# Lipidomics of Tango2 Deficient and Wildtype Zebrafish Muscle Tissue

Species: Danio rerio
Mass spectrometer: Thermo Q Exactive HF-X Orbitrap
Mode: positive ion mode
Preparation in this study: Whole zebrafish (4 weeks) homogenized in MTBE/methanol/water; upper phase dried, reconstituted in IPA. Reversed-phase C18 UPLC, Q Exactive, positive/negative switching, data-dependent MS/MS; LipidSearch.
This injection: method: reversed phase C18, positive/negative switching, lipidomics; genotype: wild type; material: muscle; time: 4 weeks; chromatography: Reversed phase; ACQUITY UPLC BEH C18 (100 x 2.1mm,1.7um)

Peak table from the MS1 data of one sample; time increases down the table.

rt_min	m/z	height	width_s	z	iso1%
11.63	575.5410	1.6e6	7	-	-
11.65	626.5870	1.7e7	7	1	53
11.65	675.5547	1.6e7	7	1	46
11.65	773.5903	1.0e7	15	-	-
11.65	716.5599	1.0e7	20	-	-
11.65	893.6830	8.2e6	16	1	32
11.65	632.5708	7.2e6	16	-	-
11.65	791.6628	5.4e6	7	1	43
11.65	810.6445	4.7e6	8	-	-
11.65	650.6071	4.4e6	7	-	-
11.65	857.7129	2.3e6	10	-	-
11.67	385.2743	3.0e7	8	1	28
11.67	707.5025	2.4e7	7	1	49
11.67	830.6519	1.4e7	8	1	45
11.67	311.2372	7.3e6	7	-	-
11.67	738.6253	4.3e6	5	-	-
11.67	628.6018	3.5e6	5	-	-
11.67	293.2267	3.4e6	7	-	-
11.67	639.5356	3.4e6	10	-	-
11.67	661.5169	3.3e6	8	-	-
11.67	703.6275	1.5e6	49	-	-
11.70	804.5924	9.9e6	8	1	49
11.70	387.2903	9.3e6	7	-	-
11.70	787.6717	8.5e6	7	-	-
11.70	693.5829	4.3e6	7	1	47
11.70	863.7029	2.7e6	5	-	-
11.70	826.5756	2.2e6	5	-	-
11.70	548.5052	2.1e6	9	-	-
11.72	825.6859	3.3e7	8	1	48
11.72	310.3108	3.0e7	8	1	23
11.72	282.2796	2.9e7	10	1	19
11.72	562.5567	2.4e7	7	1	41
11.72	852.6488	2.2e7	7	1	50
11.72	587.5499	1.0e7	10	-	-
11.72	361.2742	9.6e6	7	1	29
11.72	278.2846	8.8e6	7	-	-
11.72	309.3268	7.6e6	10	-	-
11.72	808.6320	7.4e6	12	1	52
11.72	281.2955	7.1e6	11	-	-
11.72	768.6366	6.9e6	14	1	51
11.72	602.5496	6.6e6	7	-	-
11.72	586.5775	6.5e6	7	1	38
11.72	717.5650	3.7e6	12	-	-
11.72	571.5763	3.2e6	8	-	-
11.72	623.5022	3.0e6	5	-	-
11.72	544.5463	2.8e6	5	-	-
11.72	580.5673	2.7e6	10	-	-
11.72	714.6030	2.5e6	5	-	-
11.72	389.3059	2.4e6	5	-	-
11.72	615.5355	2.3e6	10	-	-
11.72	327.3373	2.2e6	7	-	-
11.72	666.6869	2.1e6	7	-	-
11.72	343.2959	1.8e6	62	-	-
11.72	681.5946	1.6e6	5	-	-
11.74	818.6735	2.8e7	7	1	53
11.74	780.5916	2.5e7	7	1	51
11.74	772.6233	2.0e7	7	-	-
11.74	824.6146	1.3e7	8	1	47
11.74	856.6287	8.9e6	7	1	49
11.74	887.5692	8.2e6	5	1	65
11.74	620.5985	6.1e6	7	1	52
11.74	568.5663	5.0e6	5	-	-
11.74	756.6357	5.0e6	19	1	49
11.74	296.2952	4.1e6	10	-	-
11.74	483.3689	3.9e6	8	-	-
11.74	697.5776	3.1e6	7	-	-
11.74	608.3957	1.9e6	74	-	-
11.74	363.3303	1.8e6	94	-	-
11.74	491.3742	1.6e6	7	-	-
11.74	848.6189	1.6e6	7	-	-
11.74	284.2952	1.4e6	14	-	-
11.76	761.6538	1.5e7	7	1	44
11.76	813.6867	1.4e7	8	1	54
11.76	1006.7263	4.7e6	7	-	-
11.76	821.6511	3.8e6	8	-	-
11.76	856.6716	2.3e6	5	-	-
11.76	728.6045	1.4e6	22	-	-
11.76	623.6191	1.4e6	8	-	-
11.79	612.5936	6.2e6	7	1	43
11.79	889.7201	4.3e6	7	-	-
11.79	806.6079	3.0e6	8	-	-
11.79	942.6947	2.7e6	8	-	-
11.79	850.6998	2.6e6	10	-	-
11.79	593.5517	2.5e6	8	-	-
11.79	679.5287	2.5e6	16	-	-
11.79	742.6200	1.6e6	14	-	-
11.81	689.5720	2.6e7	7	1	43
11.81	663.5568	2.4e7	7	1	48
11.81	682.6336	9.0e6	7	1	48
11.81	664.6235	8.2e6	7	1	37
11.81	822.6013	6.3e6	8	1	42
11.81	844.6899	4.9e6	7	-	-
11.81	810.6841	4.2e6	7	-	-
11.81	641.5513	3.1e6	8	-	-
11.81	807.6050	2.8e6	6	-	-
11.81	808.6862	2.5e6	10	-	-
11.81	717.7127	1.8e6	6	-	-
11.81	699.7020	1.6e6	16	-	-
11.83	748.6228	2.6e7	7	1	47
11.83	795.6368	1.5e7	7	-	-
11.83	779.6628	1.0e7	7	1	33
11.83	944.7057	6.0e6	8	1	76
11.83	685.5392	5.5e6	7	1	42
11.83	711.5548	5.3e6	7	1	54
11.83	407.3163	4.8e6	7	-	-
11.83	681.5857	3.2e6	7	-	-
11.83	333.2792	2.8e6	7	-	-
11.83	641.5893	2.1e6	5	-	-
11.83	588.5751	1.5e6	7	-	-
11.85	657.5835	9.5e6	7	1	44
11.85	800.6578	8.8e6	8	1	55
11.85	850.6303	3.1e6	7	-	-
11.85	655.5283	2.6e6	10	-	-
11.85	614.5880	1.4e6	8	-	-
11.88	671.5621	8.6e6	7	1	52
11.88	693.5436	7.5e6	7	1	47
11.88	688.5892	6.6e6	7	-	-
11.88	943.7411	5.8e6	14	-	-
11.88	698.2565	4.7e6	5	-	-
11.88	666.6399	3.4e6	5	-	-
11.88	698.5953	2.0e6	12	-	-
11.88	648.6278	1.9e6	15	-	-
11.88	910.6912	1.6e6	5	-	-
11.90	845.7125	2.5e7	8	1	57
11.90	651.5571	1.8e7	7	1	41
11.90	361.2742	1.6e7	7	1	23
11.90	683.5021	1.6e7	8	1	48
11.90	627.5338	1.4e7	8	1	44
11.90	970.7259	9.5e6	7	1	56
11.90	287.2373	6.6e6	7	-	-
11.90	794.6880	6.1e6	7	1	47
11.90	269.2267	4.5e6	7	-	-
11.90	647.6717	3.2e6	7	1	62
11.92	619.5665	8.7e6	8	1	42
11.92	359.2584	4.3e6	7	-	-
11.92	669.5845	1.9e6	5	-	-
11.94	638.5729	3.4e7	14	1	47
11.94	591.4970	3.0e7	5	1	37
11.94	878.6647	2.5e7	7	1	54
11.94	601.5397	2.4e7	8	1	37
11.94	387.2899	1.8e7	7	1	26
11.94	633.4852	1.3e7	8	1	43
11.94	586.5416	9.8e6	7	-	-
11.94	613.4620	9.5e6	5	1	49
11.94	659.5020	8.4e6	12	1	43
11.94	575.5239	6.7e6	8	1	37
11.94	362.3267	6.0e6	169	-	-
11.94	640.6251	5.6e6	12	1	53
11.94	649.5175	5.0e6	7	1	46
11.94	1212.0378	4.8e6	5	1	73
11.94	621.5467	4.8e6	10	1	49
11.94	595.5303	4.5e6	7	-	-
11.94	633.5451	4.4e6	11	1	45
11.94	939.8491	4.3e6	11	1	76
11.94	1196.0625	4.0e6	5	1	82
11.94	1170.0463	3.8e6	5	-	-
11.94	1186.0207	3.6e6	5	-	-
11.94	411.3474	3.4e6	10	-	-
11.94	607.4709	3.3e6	5	-	-
11.94	884.6751	3.1e6	8	-	-
11.94	622.6140	3.0e6	15	-	-
11.94	439.3788	2.4e6	8	-	-
11.94	778.6590	2.4e6	14	-	-
11.94	644.5623	2.4e6	5	-	-
11.94	1222.0781	2.3e6	7	-	-
11.94	699.6636	2.1e6	5	-	-
11.94	265.2529	2.1e6	5	-	-
11.94	383.3161	1.8e6	18	-	-
11.94	684.6119	1.6e6	49	-	-
11.94	979.7618	1.5e6	14	-	-
11.97	994.7268	2.7e7	10	1	67
11.97	892.6796	1.9e7	8	1	57
11.97	627.5565	8.6e6	8	-	-
11.97	628.5556	8.4e6	11	-	-
11.97	704.5587	7.2e6	8	1	41
11.97	589.5560	6.1e6	7	1	37
11.97	752.5578	4.3e6	8	-	-
11.97	802.6773	3.4e6	12	1	59
11.97	311.2583	3.0e6	7	-	-
11.97	736.5809	2.1e6	7	-	-
11.97	646.6351	1.8e6	30	-	-
11.99	880.6822	1.4e7	8	1	48
11.99	696.6509	1.3e7	8	1	47
11.99	678.6405	9.1e6	7	1	51
11.99	858.7044	6.7e6	8	1	52
11.99	752.6405	5.7e6	7	-	-
11.99	365.3054	5.6e6	7	-	-
11.99	590.5883	3.4e6	5	-	-
11.99	648.5915	3.4e6	12	-	-
11.99	632.6164	3.2e6	7	-	-
11.99	467.4104	2.8e6	10	-	-
11.99	648.5616	2.1e6	10	-	-
11.99	837.6890	1.9e6	5	-	-
11.99	966.8672	1.9e6	49	-	-
11.99	770.6504	1.8e6	5	-	-
11.99	454.3301	1.7e6	23	-	-
12.01	866.6639	2.3e7	7	1	57
12.01	629.5521	1.2e7	10	1	42
12.01	864.6457	1.1e7	8	1	54
12.01	756.5916	4.5e6	11	1	52
12.01	670.5473	4.4e6	7	-	-
12.01	801.6849	3.3e6	7	-	-
12.01	832.6457	3.2e6	7	-	-
12.01	833.6494	3.1e6	5	-	-
12.01	678.5751	2.7e6	11	-	-
12.01	926.7448	2.0e6	10	-	-
12.01	1107.0287	1.9e6	41	-	-
12.01	726.6266	1.4e6	10	-	-
12.04	811.6701	2.2e7	8	1	53
12.04	838.6302	2.0e7	8	1	53
12.04	812.6159	1.5e7	7	-	-
12.04	1026.7509	6.7e6	7	1	68
12.04	796.6410	5.2e6	5	1	50
12.04	930.6946	4.8e6	7	1	65
12.04	649.6607	3.7e6	10	1	56
12.04	781.5579	2.0e6	43	-	-
12.04	875.7134	1.9e6	24	-	-
12.06	337.2739	1.7e7	8	1	22
12.06	1042.7249	1.7e7	7	1	64
12.06	838.6961	1.7e7	7	-	-
12.06	870.6433	8.9e6	8	1	43
12.06	634.6140	7.3e6	8	1	42
12.06	680.6556	4.2e6	8	-	-
12.06	1058.6987	3.2e6	6	-	-
12.06	579.5826	2.0e6	16	-	-
12.06	969.7572	1.7e6	14	-	-
12.08	871.5742	2.4e7	7	1	67
12.08	775.6708	2.1e7	7	1	59
12.08	808.6672	1.7e7	7	-	-
12.08	669.6296	1.5e7	11	-	-
12.08	848.6614	1.1e7	8	1	50
12.08	851.6391	9.1e6	7	1	43
12.08	947.9123	9.1e6	8	1	68
12.08	795.6777	8.2e6	8	1	58
12.08	386.3422	8.0e6	12	1	25
12.08	890.6625	7.1e6	10	1	54
12.08	760.6212	4.6e6	8	-	-
12.08	826.6717	3.4e6	11	1	65
12.08	874.6887	3.2e6	7	-	-
12.08	832.2417	3.0e6	7	1	71
12.08	502.3109	2.8e6	214	-	-
12.08	218.8632	1.7e6	23	-	-
12.08	927.7440	1.5e6	7	-	-
12.10	967.8810	3.4e7	8	1	74
12.10	667.6138	1.6e7	53	1	47
12.10	642.5801	8.3e6	7	-	-
12.10	1025.9357	4.1e6	8	1	89
12.10	782.6078	4.0e6	5	-	-
12.10	949.8689	3.4e6	9	1	90
12.10	638.6075	2.8e6	22	-	-
12.10	757.7432	2.0e6	22	-	-
12.13	894.6948	3.2e7	11	1	57
12.13	839.7018	3.1e7	8	1	53
12.13	602.5879	3.0e7	8	1	46
12.13	904.6801	1.6e7	7	1	59
12.13	626.6083	1.5e7	7	1	48
12.13	693.5435	1.1e7	7	1	52
12.13	688.5884	9.6e6	7	1	52
12.13	671.5595	9.0e6	7	-	-
12.13	654.6364	7.2e6	12	1	50
12.13	608.5984	5.6e6	7	1	50
12.13	677.5715	5.4e6	7	-	-
12.13	656.6191	4.8e6	8	1	42
12.13	670.5778	4.2e6	5	-	-
12.13	636.6286	3.4e6	9	-	-
12.13	740.6420	2.3e6	12	-	-
12.13	467.3737	2.3e6	15	-	-
12.15	782.6515	3.2e7	7	1	51
12.15	793.6772	2.9e7	9	1	49
12.15	822.6442	2.6e7	7	1	48
12.15	385.2741	2.6e7	7	1	25
12.15	591.5356	1.5e7	16	1	47
12.15	565.5199	1.4e7	8	1	45
12.15	620.5980	1.2e7	7	1	43
12.15	327.2896	1.0e7	7	1	22
12.15	637.6254	1.0e7	7	-	-
12.15	605.5122	7.5e6	8	1	40
12.15	769.6597	6.7e6	5	1	46
12.15	825.6240	6.4e6	5	-	-
12.15	675.5328	6.2e6	5	-	-
12.15	718.5748	4.9e6	7	-	-
12.15	750.5787	4.8e6	5	-	-
12.15	626.5733	4.5e6	15	1	45
12.15	654.5533	4.2e6	7	-	-
12.15	600.5569	3.6e6	7	-	-
12.15	734.6048	3.4e6	5	-	-
12.15	659.5604	2.9e6	12	1	39
12.15	647.5024	2.3e6	16	-	-
12.15	745.5953	1.8e6	19	-	-
12.15	299.2583	1.5e6	12	-	-
12.17	918.6953	1.9e7	8	1	59
12.17	264.2689	1.7e7	8	1	20
12.17	858.6607	1.6e7	5	1	57
12.17	668.5945	1.4e7	5	1	50
12.17	806.6704	8.6e6	5	1	54
12.17	646.6113	6.8e6	9	1	48
12.17	389.3054	6.7e6	7	-	-
12.17	800.6171	6.0e6	8	1	47
12.17	594.5825	5.1e6	5	1	38
12.17	659.5999	4.4e6	8	1	54
12.17	863.6178	4.0e6	5	-	-
12.17	965.8629	2.5e6	50	-	-
12.17	905.7269	2.0e6	18	-	-
12.19	600.5909	1.1e7	7	1	48
12.19	616.5642	1.1e7	7	1	38
12.19	669.5441	1.0e7	13	1	40
12.19	664.5886	6.9e6	8	-	-
12.19	1246.1628	6.0e6	9	1	89
12.19	558.5615	4.3e6	5	1	40
12.19	363.2898	3.1e6	7	-	-
12.19	884.6770	2.7e6	7	-	-
12.19	294.1150	1.6e6	62	-	-
12.19	685.5159	1.6e6	9	-	-
12.21	1266.1332	2.5e7	8	1	87
12.21	892.6797	2.0e7	8	1	51
12.21	774.6022	1.7e7	11	-	-
12.21	633.5825	1.3e7	8	1	43
12.21	865.7203	3.9e6	7	-	-
12.21	1324.1883	2.0e6	5	1	107
12.21	796.5838	1.9e6	18	-	-
12.24	792.6729	2.7e7	7	-	-
12.24	832.6669	2.6e7	11	1	45
12.24	655.5673	9.4e6	7	1	48
12.24	817.6988	7.5e6	12	1	39
12.24	810.6884	6.8e6	5	1	58
12.24	996.7406	4.6e6	11	1	61
12.24	493.3895	2.6e6	13	-	-
12.26	833.7118	2.7e7	12	1	53
12.26	631.5283	8.6e6	15	1	51
12.26	920.7045	7.3e6	19	1	59
12.26	945.7575	5.2e6	15	1	54
12.26	822.6850	3.7e6	11	-	-
12.26	849.6842	3.4e6	8	1	52
12.26	965.7811	3.0e6	11	1	64
12.26	661.5755	2.8e6	5	-	-
12.26	615.5549	2.3e6	11	-	-
12.26	744.5910	2.2e6	22	-	-
12.26	963.7662	1.8e6	8	1	63
12.26	995.7718	1.8e6	11	-	-
12.26	657.5442	1.6e6	14	-	-
12.28	791.6836	7.5e6	11	-	-
12.28	851.7076	5.1e6	11	-	-
12.28	664.6219	3.6e6	5	-	-
12.28	710.6665	3.4e6	12	1	50
12.28	981.7785	3.4e6	11	1	61
12.28	908.7400	2.6e6	46	-	-
12.28	681.5968	2.5e6	62	1	45
12.28	872.7227	1.6e6	11	-	-
12.28	987.7640	1.6e6	8	1	62
12.28	482.1498	1.4e6	30	-	-
12.31	640.6257	3.1e7	14	1	47
12.31	766.6569	3.0e7	7	1	50
12.31	622.6144	1.4e7	14	1	48
12.31	604.6037	1.2e7	7	1	42
12.31	407.3161	9.9e6	7	1	25
12.31	646.6341	9.4e6	14	-	-
12.31	784.6676	9.3e6	8	1	46
12.31	673.5768	6.8e6	8	1	39
12.31	662.6063	6.7e6	8	1	39
12.31	871.5745	5.1e6	8	1	67
12.31	692.6561	2.6e6	12	1	40
12.31	586.5933	2.3e6	5	-	-
12.31	893.7233	2.2e6	37	-	-
12.31	878.7341	2.2e6	20	-	-
12.31	958.7545	1.8e6	26	-	-
12.33	796.6676	2.6e7	5	1	52
12.33	836.6606	2.0e7	7	1	50
12.33	825.6876	1.5e7	7	1	54
12.33	634.6142	8.3e6	12	1	41
12.33	820.6877	8.3e6	7	1	51
12.33	834.6645	5.6e6	22	-	-
12.33	826.6311	5.1e6	18	1	60
12.33	852.6443	4.7e6	8	1	60
12.33	859.7278	4.7e6	14	1	55
12.33	919.7418	3.9e6	14	-	-
12.33	695.5586	2.5e6	10	-	-
12.33	955.7633	2.0e6	10	-	-
12.33	939.7659	1.7e6	11	-	-
12.33	483.3687	1.4e6	18	-	-
12.35	846.7047	3.0e7	7	1	57
12.35	944.7110	2.8e7	7	1	60
12.35	946.7239	2.6e7	7	1	54
12.35	852.7128	2.3e7	7	1	60
12.35	972.7414	1.6e7	7	1	59
12.35	648.6285	1.2e7	10	1	46
12.35	884.6656	8.6e6	7	1	52
12.35	882.6930	6.9e6	10	1	56
12.35	614.5849	4.1e6	5	-	-
12.35	278.2847	3.3e6	8	-	-
12.35	688.6217	2.8e6	10	-	-
12.35	643.6218	1.8e6	8	-	-
12.35	673.6510	1.7e6	11	-	-
12.37	789.6854	3.2e7	7	-	-
12.37	772.2750	1.4e7	7	1	72
12.37	361.2741	5.0e6	5	-	-
12.37	617.5506	2.9e6	12	-	-
12.37	787.6072	2.8e6	43	-	-
12.37	705.5010	2.3e6	16	-	-
12.37	811.6667	1.9e6	7	-	-
12.37	961.7727	1.9e6	8	-	-
